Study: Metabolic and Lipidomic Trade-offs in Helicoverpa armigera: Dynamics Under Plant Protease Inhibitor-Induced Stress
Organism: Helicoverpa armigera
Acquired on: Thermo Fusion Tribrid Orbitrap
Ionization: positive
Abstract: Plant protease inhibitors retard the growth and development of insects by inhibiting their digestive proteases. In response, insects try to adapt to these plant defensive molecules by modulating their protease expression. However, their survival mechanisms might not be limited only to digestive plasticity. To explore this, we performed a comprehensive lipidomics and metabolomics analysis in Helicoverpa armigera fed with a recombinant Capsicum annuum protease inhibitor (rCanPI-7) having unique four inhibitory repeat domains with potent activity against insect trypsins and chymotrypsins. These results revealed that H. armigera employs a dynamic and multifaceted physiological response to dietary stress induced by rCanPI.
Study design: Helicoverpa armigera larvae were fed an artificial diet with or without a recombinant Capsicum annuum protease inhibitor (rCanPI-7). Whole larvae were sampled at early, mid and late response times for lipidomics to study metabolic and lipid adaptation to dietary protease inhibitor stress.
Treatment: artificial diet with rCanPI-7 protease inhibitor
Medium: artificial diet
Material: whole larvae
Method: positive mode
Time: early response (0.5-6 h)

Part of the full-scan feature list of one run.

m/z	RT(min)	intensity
226.9642	15.68	4.6e4
1010.9115	15.71	1.1e6
882.8399	15.71	8.8e5
384.3470	15.71	2.1e5
906.7855	15.71	1.7e5
959.8244	15.71	1.6e5
233.2142	15.71	1.4e5
1044.9276	15.71	1.0e5
475.4055	15.71	1.0e5
239.7182	15.71	9.1e4
233.2180	15.71	9.0e4
233.4650	15.71	8.4e4
424.3631	15.71	7.9e4
239.9690	15.71	7.7e4
818.6632	15.71	7.5e4
633.5822	15.71	7.5e4
996.7824	15.71	6.9e4
226.7106	15.71	6.6e4
828.5166	15.71	6.1e4
233.4685	15.71	6.0e4
1021.7933	15.71	5.8e4
383.3306	15.71	5.3e4
953.7944	15.74	1.9e5
1089.0149	15.74	1.8e5
842.6636	15.74	1.3e5
833.8156	15.74	1.2e5
1031.8225	15.74	1.1e5
1130.0140	15.74	1.1e5
887.7926	15.74	6.5e4
800.6532	15.74	6.4e4
239.7218	15.74	5.7e4
995.7783	15.74	5.7e4
447.3467	15.74	5.6e4
1160.9876	15.74	4.8e4
665.4605	15.78	9.3e4
984.8351	15.78	9.2e4
1033.9557	15.78	8.3e4
1057.8387	15.78	6.3e4
1015.8675	15.78	6.1e4
1115.0314	15.78	5.4e4
